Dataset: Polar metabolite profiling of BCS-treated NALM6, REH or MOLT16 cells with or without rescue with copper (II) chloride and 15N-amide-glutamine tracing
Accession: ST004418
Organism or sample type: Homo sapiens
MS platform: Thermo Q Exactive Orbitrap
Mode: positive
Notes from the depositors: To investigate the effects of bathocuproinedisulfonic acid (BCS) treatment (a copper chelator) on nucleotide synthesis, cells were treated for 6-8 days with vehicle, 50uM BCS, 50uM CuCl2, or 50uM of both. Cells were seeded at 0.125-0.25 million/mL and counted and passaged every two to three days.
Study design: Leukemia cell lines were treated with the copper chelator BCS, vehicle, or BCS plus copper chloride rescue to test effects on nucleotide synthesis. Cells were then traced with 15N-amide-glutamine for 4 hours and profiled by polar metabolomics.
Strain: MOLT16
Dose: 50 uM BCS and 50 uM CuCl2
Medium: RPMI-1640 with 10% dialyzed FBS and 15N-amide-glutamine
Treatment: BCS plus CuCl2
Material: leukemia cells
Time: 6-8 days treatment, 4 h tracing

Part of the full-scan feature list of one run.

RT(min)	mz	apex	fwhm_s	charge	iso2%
3.93	258.107	1.3e5	17	-	-
3.93	213.059	1.1e5	41	-	-
3.93	213.082	8.8e4	14	-	-
3.96	257.090	5.1e5	58	-	-
3.96	176.092	2.6e5	17	-	-
3.96	548.012	8.9e4	13	-	-
3.96	599.020	8.9e4	9	-	-
3.98	150.113	3.3e5	20	-	-
3.98	111.493	2.3e5	67	-	-
3.98	81.045	2.3e5	160	-	-
3.98	721.503	2.0e5	119	-	-
3.98	270.096	2.0e5	25	-	-
3.98	308.096	1.6e5	75	-	-
3.98	272.095	8.7e4	12	-	-
3.98	140.034	7.4e4	14	-	-
4.00	142.050	5.6e5	64	-	-
4.00	184.072	4.9e5	20	-	-
4.00	270.315	2.9e5	67	-	-
4.00	86.060	2.5e5	43	-	-
4.00	90.108	1.9e5	6	-	-
4.00	360.056	1.3e5	19	-	-
4.00	245.194	1.2e5	88	-	-
4.00	145.986	9.1e4	12	-	-
4.03	151.087	6.6e5	59	-	-
4.03	257.088	4.0e5	56	-	-
4.03	428.950	3.3e5	9	-	-
4.03	345.118	2.1e5	35	-	-
4.03	206.083	1.8e5	40	-	-
4.03	190.071	1.6e5	53	-	-
4.03	99.055	1.4e5	26	-	-
4.05	442.911	1.1e5	12	-	-
4.05	296.123	8.0e4	27	-	-
4.05	238.088	7.4e4	13	-	-
4.08	233.113	1.0e5	17	-	-
4.08	342.099	9.3e4	20	-	-
4.10	139.050	6.0e5	48	-	-
4.10	90.108	2.3e5	7	-	-
4.10	445.926	1.9e5	12	-	-
4.10	369.091	1.8e5	116	-	-
4.10	199.145	1.2e5	17	-	-
4.10	257.054	1.2e5	19	-	-
4.10	506.256	1.1e5	6	-	-
4.10	289.102	1.1e5	23	-	-
4.10	294.054	9.8e4	10	-	-
4.10	205.086	9.1e4	62	-	-
4.10	447.346	8.4e4	10	-	-
4.12	124.087	7.0e5	6	-	-
4.12	455.120	1.8e5	33	-	-
4.12	403.118	1.1e5	17	-	-
4.12	461.206	9.2e4	9	-	-
4.15	449.968	7.4e5	69	1	-
4.15	258.073	5.4e5	58	-	-
4.15	843.941	5.3e5	51	-	-
4.15	173.056	2.0e5	33	-	-
4.15	209.154	1.1e5	13	-	-
4.17	112.039	3.5e5	35	-	-
4.17	268.092	3.1e5	59	-	-
4.17	146.045	2.5e5	16	-	-
4.17	285.053	1.9e5	19	-	-
4.17	202.083	1.7e5	14	-	-
4.17	251.185	1.4e5	267	-	-
4.17	172.116	1.0e5	16	-	-
4.17	123.081	8.7e4	9	-	-
4.17	436.931	8.1e4	12	-	-
4.20	155.045	4.6e5	35	-	-
4.20	449.981	2.6e5	65	-	-
4.20	214.119	2.1e5	36	-	-
4.20	242.175	1.2e5	39	-	-
4.20	256.175	9.1e4	12	-	-
4.22	842.946	6.9e5	52	-	-
4.22	164.056	3.0e5	19	-	-
4.22	137.059	2.4e5	14	-	-
4.22	214.180	1.4e5	53	-	-
4.22	540.040	8.6e4	19	-	-
4.24	215.067	5.0e5	55	-	-
4.24	414.042	2.4e5	20	-	-
4.24	127.050	9.6e4	9	-	-
4.24	155.107	9.6e4	12	-	-
4.24	284.059	9.3e4	13	-	-
4.24	147.055	9.2e4	12	-	-
4.24	870.941	7.8e4	25	-	-
4.27	257.062	6.7e5	58	-	-
4.27	446.111	4.1e5	112	-	-
4.27	303.070	2.8e5	25	-	-
4.27	844.942	1.9e5	45	1	-
4.27	187.072	1.8e5	26	-	-
4.27	152.090	1.2e5	25	-	-
4.27	193.159	1.0e5	19	-	-
4.27	180.091	8.9e4	10	-	-
4.27	167.045	8.7e4	14	-	-
4.27	107.060	7.5e4	20	-	-
4.29	214.091	5.1e5	75	-	-
4.29	74.060	2.8e5	40	-	-
4.29	257.058	2.1e5	62	-	-
4.29	190.108	1.7e5	78	-	-
4.29	265.062	1.5e5	52	-	-
4.29	93.549	1.2e5	36	-	-
4.29	213.082	1.0e5	13	-	-
4.32	157.097	6.6e5	30	-	-
4.32	257.065	5.9e5	59	-	-
